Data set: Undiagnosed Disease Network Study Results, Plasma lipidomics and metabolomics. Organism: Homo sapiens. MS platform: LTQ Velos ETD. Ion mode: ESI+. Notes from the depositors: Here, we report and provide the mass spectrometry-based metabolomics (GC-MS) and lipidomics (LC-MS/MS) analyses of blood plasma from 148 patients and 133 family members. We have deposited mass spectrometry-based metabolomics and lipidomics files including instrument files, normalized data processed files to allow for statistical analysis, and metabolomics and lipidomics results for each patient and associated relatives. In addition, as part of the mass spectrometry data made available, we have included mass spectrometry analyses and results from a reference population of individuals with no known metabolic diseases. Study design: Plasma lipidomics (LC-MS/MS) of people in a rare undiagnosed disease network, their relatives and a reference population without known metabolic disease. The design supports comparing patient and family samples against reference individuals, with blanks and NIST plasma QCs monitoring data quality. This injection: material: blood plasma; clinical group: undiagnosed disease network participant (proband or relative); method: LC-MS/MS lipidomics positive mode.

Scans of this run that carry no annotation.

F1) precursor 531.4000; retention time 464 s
peak 104.1068 53 | peak 105.1100 15
peak 106.1106 2 | peak 184.0731 100
peak 185.0768 43 | peak 186.0776 27
peak 258.1097 1 | peak 259.1120 1
peak 348.3409 2 | peak 513.3947 17
peak 531.4050 75

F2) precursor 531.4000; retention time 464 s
peak 184.0543 23 | peak 185.0522 10
peak 186.0423 5 | peak 390.3914 1
peak 511.4386 5 | peak 512.3936 38
peak 513.3878 100

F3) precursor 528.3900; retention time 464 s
peak 183.9749 39 | peak 469.2448 1
peak 510.3218 100 | peak 511.3226 62

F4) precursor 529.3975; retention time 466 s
peak 104.1067 41 | peak 105.1100 10
peak 124.9995 2 | peak 184.0731 100
peak 185.0767 23 | peak 258.1098 2
peak 347.3362 2 | peak 512.3913 11

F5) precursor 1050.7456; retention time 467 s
peak 104.1067 57 | peak 124.9997 3
peak 184.0731 100 | peak 258.1101 3
peak 339.2887 1 | peak 346.3320 2
peak 504.3447 10 | peak 511.3886 10
peak 522.3551 61 | peak 523.3561 1
peak 528.3968 1 | peak 529.3987 61

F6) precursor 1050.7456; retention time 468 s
peak 504.3246 17 | peak 511.3790 18
peak 522.3265 96 | peak 523.3199 2
peak 528.5128 3 | peak 529.3847 100
peak 536.3544 6 | peak 543.3943 6
peak 625.4200 26 | peak 631.6226 2
peak 632.5078 27 | peak 991.6672 3

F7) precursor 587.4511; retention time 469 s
peak 163.9776 1 | peak 283.3017 2
peak 292.0155 1 | peak 301.3699 1
peak 306.1931 2 | peak 307.0527 2
peak 325.3157 2 | peak 327.1445 2
peak 339.2142 1 | peak 341.1756 1
peak 348.9743 1 | peak 385.3038 1
peak 399.3168 2 | peak 404.2510 1
peak 413.2289 1 | peak 427.3972 2
peak 486.3822 2 | peak 527.3212 4
peak 528.5811 8 | peak 529.3729 100
peak 533.5324 1 | peak 543.5414 3
peak 544.4927 17 | peak 545.2233 5
peak 551.4916 14 | peak 552.4531 4
peak 555.6505 26 | peak 556.3563 11
peak 569.3426 26 | peak 570.3664 4
peak 579.1673 2

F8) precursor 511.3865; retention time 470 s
peak 163.0434 2 | peak 183.9480 2
peak 191.0374 2 | peak 192.0314 4
peak 193.0262 2 | peak 210.0499 10
peak 211.1288 3 | peak 451.3338 5
peak 452.2521 100 | peak 453.1629 2
peak 464.5163 4 | peak 465.5331 2
peak 491.5714 3 | peak 492.4960 7
peak 493.3865 6

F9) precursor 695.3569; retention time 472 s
peak 135.1536 7 | peak 184.0730 100
peak 185.0754 12 | peak 343.7356 7
peak 460.1957 5 | peak 525.1601 12

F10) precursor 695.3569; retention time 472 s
peak 184.0816 85 | peak 185.0637 10
peak 232.0049 10 | peak 241.1982 10
peak 257.1634 10 | peak 307.2383 12
peak 393.2537 16 | peak 406.8422 18
peak 417.1946 13 | peak 421.3009 13
peak 449.1447 10 | peak 477.2460 40
peak 499.4771 20 | peak 507.2405 9
peak 531.3618 11 | peak 543.9557 16
peak 546.2552 14 | peak 552.4042 19
peak 583.3750 19 | peak 603.8967 23
peak 605.5943 14 | peak 607.1903 11
peak 621.7579 25 | peak 629.3258 9
peak 637.5508 23 | peak 639.8416 18
peak 641.9933 14 | peak 647.5755 13
peak 649.5984 14 | peak 651.2010 17
peak 656.8323 30 | peak 658.2760 16
peak 661.2374 36 | peak 677.3826 35
peak 683.8033 40 | peak 686.5452 100

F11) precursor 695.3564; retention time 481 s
peak 181.2220 24 | peak 183.9786 100
peak 308.1873 16 | peak 311.1617 16
peak 326.9947 27 | peak 335.1854 16
peak 339.2144 24 | peak 353.1776 15
peak 379.9035 25 | peak 381.3579 16
peak 415.1024 18 | peak 423.7785 35
peak 438.2971 56 | peak 453.3711 14
peak 503.1905 13 | peak 508.4078 40
peak 521.2428 18 | peak 532.4135 16
peak 561.7986 15 | peak 564.2301 16
peak 565.1190 28 | peak 597.2581 44
peak 603.4992 15 | peak 610.2770 75
peak 632.2357 20 | peak 633.9910 86
peak 637.3539 25 | peak 647.4402 52
peak 651.3726 13 | peak 658.7617 23
peak 662.5752 16 | peak 672.4045 20
peak 676.5729 23 | peak 677.4771 30
peak 678.5226 13 | peak 686.0442 51

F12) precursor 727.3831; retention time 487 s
peak 181.0262 3 | peak 184.0733 3
peak 245.0936 2 | peak 283.1099 3
peak 313.1198 8 | peak 339.1716 2
peak 369.1823 40 | peak 370.1856 7
peak 557.2051 21 | peak 558.2101 5
peak 613.2680 82 | peak 614.2723 29
peak 615.2773 4 | peak 669.3309 100
peak 670.3346 41 | peak 671.3394 4
peak 727.3857 6

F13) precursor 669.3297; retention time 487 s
peak 147.1173 1 | peak 175.0161 2
peak 181.0267 24 | peak 182.0302 1
peak 189.0319 4 | peak 227.0479 4
peak 231.0789 2 | peak 239.0479 2
peak 241.0636 2 | peak 245.0948 10
peak 246.0979 1 | peak 257.0583 2
peak 283.1104 14 | peak 284.1137 2
peak 295.1104 2 | peak 297.1263 2
peak 313.1210 35 | peak 314.1247 6
peak 327.1369 2 | peak 339.1734 4
peak 353.1893 3 | peak 369.1837 100
peak 370.1869 23 | peak 371.1902 1
peak 383.1993 4 | peak 501.1457 4
peak 502.1488 1 | peak 557.2088 47
peak 558.2116 16 | peak 559.2136 1
peak 613.2710 77 | peak 614.2748 31
peak 615.2801 3 | peak 669.3340 35

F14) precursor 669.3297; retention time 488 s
peak 313.2659 1 | peak 314.3801 3
peak 368.9624 2 | peak 370.1936 36
peak 556.9910 4 | peak 558.0959 62
peak 613.2233 67 | peak 614.0074 100

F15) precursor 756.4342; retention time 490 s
peak 107.8849 5 | peak 139.9869 6
peak 154.8224 6 | peak 199.1762 6
peak 209.7718 5 | peak 234.7965 6
peak 369.1820 39 | peak 411.3084 6
peak 457.7690 6 | peak 553.3663 6
peak 557.2073 15 | peak 557.6149 6
peak 608.2429 6 | peak 613.2697 76
peak 653.7124 7 | peak 669.3326 100
peak 741.8605 6 | peak 742.4077 6

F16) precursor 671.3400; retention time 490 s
peak 181.0262 18 | peak 182.0294 5
peak 183.0308 2 | peak 189.0313 3
peak 190.0345 1 | peak 227.0466 3
peak 228.0504 1 | peak 231.0781 1
peak 245.0938 6 | peak 246.0972 4
peak 247.0988 1 | peak 283.1093 7
peak 284.1129 7 | peak 285.1152 2
peak 313.1200 17 | peak 314.1235 18
peak 315.1256 9 | peak 339.1729 1
peak 340.1755 2 | peak 353.1870 1
peak 354.1923 2 | peak 369.1827 44
peak 370.1858 69 | peak 371.1884 42
peak 383.1984 2 | peak 384.2017 2
peak 385.2046 1 | peak 502.1475 2
peak 503.1501 2 | peak 557.2081 7
peak 558.2104 32 | peak 559.2123 42
peak 613.2670 5 | peak 614.2726 52
peak 615.2753 100 | peak 671.3386 62

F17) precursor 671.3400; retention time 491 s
peak 369.2361 5 | peak 370.2324 7
peak 371.2086 2 | peak 557.2986 2
peak 558.2413 7 | peak 559.2385 3
peak 613.6780 25 | peak 614.3815 100
peak 615.1919 36

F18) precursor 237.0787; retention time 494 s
peak 81.0267 6 | peak 89.0236 2
peak 104.0716 13 | peak 123.1104 11
peak 127.0228 10 | peak 158.9329 9
peak 163.1590 22 | peak 171.1518 14
peak 191.2193 7 | peak 195.0505 4
peak 195.9530 2 | peak 201.1181 9
peak 209.1213 5 | peak 219.1176 100
peak 220.2800 5 | peak 221.1016 3
peak 224.2128 2

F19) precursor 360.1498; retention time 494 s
peak 109.0218 2 | peak 132.1447 3
peak 175.0034 5 | peak 177.1903 6
peak 196.0076 10 | peak 197.1150 8
peak 215.0682 2 | peak 229.0914 3
peak 230.1145 6 | peak 234.1810 3
peak 267.0758 5 | peak 303.2272 7
peak 311.1425 100 | peak 316.1802 10
peak 318.3438 2 | peak 330.4067 14
peak 332.1784 4 | peak 341.0814 5
peak 342.1709 20 | peak 343.1436 62

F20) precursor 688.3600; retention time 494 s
peak 124.8519 3 | peak 127.9288 3
peak 184.0731 100 | peak 276.0018 3
peak 387.2117 5 | peak 434.4260 4
peak 442.0334 4 | peak 466.5680 3
peak 484.1622 3 | peak 501.1457 4
peak 640.8281 4

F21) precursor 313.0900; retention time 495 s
peak 91.0384 5 | peak 107.0521 21
peak 108.0513 3 | peak 109.0491 4
peak 163.0607 3 | peak 165.0571 2
peak 181.0262 4 | peak 194.0165 2
peak 207.0323 29 | peak 208.0324 32
peak 209.0285 34 | peak 210.0113 7
peak 211.0080 8 | peak 223.0274 31
peak 224.0276 35 | peak 225.0421 73
peak 226.0065 3 | peak 226.0433 90
peak 227.0081 4 | peak 227.0394 100
peak 228.0225 4 | peak 229.0185 4
peak 241.0377 43 | peak 242.0383 51
peak 243.0343 54 | peak 280.0735 2
peak 281.0686 2

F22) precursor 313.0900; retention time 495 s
peak 74.0478 1 | peak 75.0439 2
peak 83.0043 8 | peak 89.0718 14
peak 91.0673 5 | peak 123.0315 2
peak 126.0615 2 | peak 131.0911 1
peak 145.0173 1 | peak 165.1150 2
peak 171.1253 2 | peak 174.9939 1
peak 181.0931 1 | peak 192.9547 1
peak 207.0305 50 | peak 207.9920 42
peak 208.9469 93 | peak 210.0554 6
peak 210.9579 18 | peak 212.7540 2
peak 223.0380 45 | peak 224.0011 45
peak 225.0432 100 | peak 226.0392 11
peak 226.9778 30 | peak 227.8531 2
peak 231.1332 3 | peak 236.3005 1
peak 239.8692 2 | peak 240.9572 15
peak 242.0081 10 | peak 243.0118 21
peak 253.0753 1 | peak 257.0316 6
peak 281.1144 2 | peak 295.2188 5

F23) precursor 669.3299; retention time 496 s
peak 175.0153 1 | peak 181.0261 16
peak 189.0314 3 | peak 227.0470 3
peak 231.0785 1 | peak 245.0939 7
peak 257.0575 1 | peak 283.1093 11
peak 295.1099 2 | peak 297.1249 1
peak 313.1200 28 | peak 327.1349 1
peak 339.1725 3 | peak 353.1880 2
peak 369.1826 99 | peak 383.1985 3
peak 501.1443 4 | peak 557.2064 52
peak 613.2687 100 | peak 669.3316 52

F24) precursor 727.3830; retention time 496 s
peak 107.0707 6 | peak 124.8370 5
peak 172.1593 5 | peak 346.1733 8
peak 369.1828 27 | peak 476.0158 6
peak 490.5473 6 | peak 491.5645 6
peak 557.1940 20 | peak 613.2693 69
peak 669.3307 100 | peak 705.0300 6

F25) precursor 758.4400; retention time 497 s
peak 184.0520 3 | peak 281.0826 3
peak 429.0652 2 | peak 503.0706 3
peak 575.6190 1 | peak 614.4083 1
peak 660.2296 1 | peak 669.2894 35
peak 670.3129 46 | peak 671.2748 100
peak 673.3679 4 | peak 692.2009 1
peak 700.3304 2 | peak 723.4315 1
peak 740.4708 1 | peak 741.5026 3
peak 749.4013 1

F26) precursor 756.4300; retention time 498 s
peak 192.9689 7 | peak 198.7724 6
peak 280.2227 6 | peak 319.3155 6
peak 346.0486 6 | peak 369.1826 10
peak 379.0579 6 | peak 416.6714 8
peak 506.4245 5 | peak 541.7417 7
peak 557.2008 9 | peak 578.0966 7
peak 593.2203 6 | peak 594.6412 7
peak 613.2740 26 | peak 669.3305 100
peak 756.4369 20

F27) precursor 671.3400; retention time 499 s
peak 181.0260 16 | peak 182.0295 4
peak 183.0300 2 | peak 189.0314 2
peak 227.0457 2 | peak 245.0941 6
peak 246.0969 4 | peak 247.0980 1
peak 283.1091 7 | peak 284.1128 7
peak 285.1154 2 | peak 296.1112 1
peak 313.1198 15 | peak 314.1234 15
peak 315.1251 8 | peak 339.1716 1
peak 340.1773 1 | peak 354.1920 1
peak 355.1928 1 | peak 369.1825 40
peak 370.1856 63 | peak 371.1881 43
peak 383.1973 1 | peak 384.2030 1
peak 502.1500 2 | peak 503.1514 2
peak 557.2064 6 | peak 558.2103 29
peak 559.2120 44 | peak 613.2654 4
peak 614.2723 42 | peak 615.2751 100
peak 671.3380 59

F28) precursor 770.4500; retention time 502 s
peak 313.2484 3 | peak 326.3090 2
peak 342.1300 3 | peak 343.2216 3
peak 408.9138 2 | peak 447.3349 2
peak 467.3533 4 | peak 542.1979 2
peak 546.9915 2 | peak 574.2793 3
peak 583.5521 3 | peak 596.3603 2
peak 634.2702 6 | peak 648.9982 6
peak 650.1635 2 | peak 659.7248 4
peak 661.6456 2 | peak 664.4634 2
peak 669.2184 100 | peak 669.8398 3
peak 670.4845 2 | peak 671.3882 4
peak 672.3956 4 | peak 683.5395 3
peak 685.3526 13 | peak 692.1449 3
peak 707.3056 5 | peak 708.1061 6
peak 710.2845 4 | peak 711.2744 2
peak 713.2727 2 | peak 724.5192 2
peak 734.4779 6 | peak 738.9621 4
peak 752.6412 9 | peak 761.6005 6

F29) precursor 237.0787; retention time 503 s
peak 56.0715 6 | peak 73.0530 5
peak 84.0550 2 | peak 96.9658 7
peak 104.0687 22 | peak 108.9521 2
peak 119.0399 15 | peak 125.0969 4
peak 126.9661 2 | peak 133.1720 1
peak 137.0594 9 | peak 153.0700 4
peak 163.0734 6 | peak 167.0256 10
peak 169.0529 6 | peak 173.0406 9
peak 177.1411 25 | peak 179.1627 7
peak 186.8344 11 | peak 195.0370 14
peak 204.7645 6 | peak 218.0530 3
peak 219.1805 100 | peak 223.0296 6

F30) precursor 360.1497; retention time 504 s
peak 97.0072 5 | peak 122.9713 16
peak 185.0179 14 | peak 188.9972 7
peak 202.1507 7 | peak 224.1140 30
peak 230.0361 5 | peak 233.0991 4
peak 262.1090 10 | peak 280.2075 5
peak 282.9870 14 | peak 296.9351 8
peak 300.8068 14 | peak 304.2133 8
peak 305.2393 9 | peak 307.2280 6
peak 309.1373 8 | peak 311.1881 28
peak 316.1887 12 | peak 332.1847 6
peak 343.2774 100 | peak 351.7641 5

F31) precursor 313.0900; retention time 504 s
peak 91.0381 5 | peak 107.0522 14
peak 109.0486 5 | peak 163.0605 4
peak 181.9840 3 | peak 207.0323 16
peak 208.0324 9 | peak 209.0289 43
peak 211.0074 7 | peak 223.0275 16
peak 224.0275 13 | peak 225.0254 48
peak 225.0405 45 | peak 226.0436 23
peak 227.0067 3 | peak 227.0394 100
peak 229.0168 5 | peak 241.0376 30
peak 242.0384 15 | peak 243.0342 58
peak 283.8710 3

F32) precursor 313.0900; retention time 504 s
peak 94.9982 11 | peak 99.0142 5
peak 109.1055 7 | peak 111.0303 10
peak 113.1287 9 | peak 125.0175 7
peak 166.8863 6 | peak 171.1829 17
peak 175.0978 5 | peak 181.0847 5
peak 193.1063 5 | peak 194.7661 5
peak 197.1165 6 | peak 207.0839 31
peak 208.7921 100 | peak 210.9780 24
peak 212.9431 8 | peak 221.2013 7
peak 225.0134 100 | peak 226.0623 6
peak 227.1372 30 | peak 231.2872 12
peak 242.1469 17 | peak 243.0984 31
peak 252.9832 17 | peak 257.0941 7
peak 263.2031 17 | peak 267.0442 11
peak 271.2366 7 | peak 273.0641 6
peak 281.2682 45 | peak 294.3315 6
peak 295.1845 45 | peak 296.0197 7
peak 299.2405 30 | peak 313.0860 46

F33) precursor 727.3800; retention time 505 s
peak 91.9451 4 | peak 172.8433 4
peak 184.0730 6 | peak 257.1223 4
peak 312.0854 4 | peak 335.3111 4
peak 338.4197 3 | peak 369.1836 8
peak 396.3345 4 | peak 578.1817 4
peak 606.4269 4 | peak 613.2671 22
peak 669.3304 100 | peak 696.7292 4
peak 727.3856 36

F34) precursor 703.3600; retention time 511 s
peak 101.0596 2 | peak 189.0312 20
peak 190.0346 7 | peak 191.0358 2
peak 241.0627 27 | peak 242.0661 15
peak 243.0678 4 | peak 245.0938 48
peak 246.0971 25 | peak 247.0989 7
peak 297.1247 1 | peak 298.1292 1
peak 301.1557 3 | peak 302.1598 3
peak 313.1570 1 | peak 315.1376 2
peak 316.1388 1 | peak 345.1458 2
peak 346.1503 1 | peak 371.1978 1
peak 372.2013 2 | peak 401.2090 68
peak 402.2119 100 | peak 403.2144 47
peak 703.3666 2

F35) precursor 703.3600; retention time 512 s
peak 189.0253 3 | peak 190.0126 1
peak 241.0344 3 | peak 242.0661 2
peak 245.0919 4 | peak 246.1089 2
peak 371.2019 2 | peak 372.1973 3
peak 401.2565 74 | peak 402.2107 100
peak 403.1759 30 | peak 645.2568 1
peak 646.2501 6 | peak 647.2774 3

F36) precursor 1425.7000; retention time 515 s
peak 723.2308 57 | peak 724.2321 100
peak 725.2298 60

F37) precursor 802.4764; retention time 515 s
peak 283.1981 1 | peak 701.2668 100
peak 702.2285 2 | peak 703.3351 3
peak 709.2534 14 | peak 710.1781 4
peak 739.2450 31 | peak 740.2969 7
peak 741.2156 2 | peak 742.2887 4
peak 743.3280 1 | peak 785.6245 1

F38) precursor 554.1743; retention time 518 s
peak 136.9729 4 | peak 223.0319 3
peak 267.1241 3 | peak 297.3130 5
peak 298.1686 4 | peak 301.3604 6
peak 313.1051 11 | peak 327.3760 4
peak 342.7497 3 | peak 370.0279 3
peak 371.0350 100 | peak 372.9871 3
peak 418.3040 3 | peak 424.2683 4
peak 439.3206 3 | peak 440.2842 3
peak 463.1743 3 | peak 469.2820 5
peak 491.2736 5 | peak 493.3314 3
peak 494.3493 6 | peak 495.1847 9
peak 504.4524 4 | peak 507.4459 6
peak 508.3143 6 | peak 510.2109 3
peak 511.2699 12 | peak 517.7236 10
peak 518.5587 5 | peak 519.2036 16
peak 521.2651 9 | peak 522.3046 17
peak 534.1528 4 | peak 535.4586 41
peak 536.3549 76 | peak 537.2818 64

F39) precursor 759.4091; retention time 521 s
peak 113.1410 2 | peak 130.8539 1
peak 189.0305 3 | peak 212.1618 2
peak 241.0629 9 | peak 245.0939 18
peak 264.2373 1 | peak 301.1554 3
peak 339.7907 2 | peak 371.1967 2
peak 401.2085 100 | peak 408.7459 1
peak 466.9683 2 | peak 470.4677 2
peak 701.3571 14 | peak 749.3051 2

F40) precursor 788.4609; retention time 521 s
peak 94.0540 2 | peak 97.8869 2
peak 152.9449 2 | peak 184.0722 4
peak 189.0291 3 | peak 228.9359 3
peak 235.1199 3 | peak 241.0632 8
peak 245.0936 16 | peak 279.8458 3
peak 286.1972 3 | peak 297.1240 3
peak 301.1517 3 | peak 347.1704 2
peak 371.2037 4 | peak 382.3362 2
peak 398.8192 2 | peak 401.2091 100
peak 430.7839 2 | peak 487.2134 3
peak 512.2769 2 | peak 543.2509 2
peak 701.3573 14 | peak 736.1642 2
peak 774.5479 2
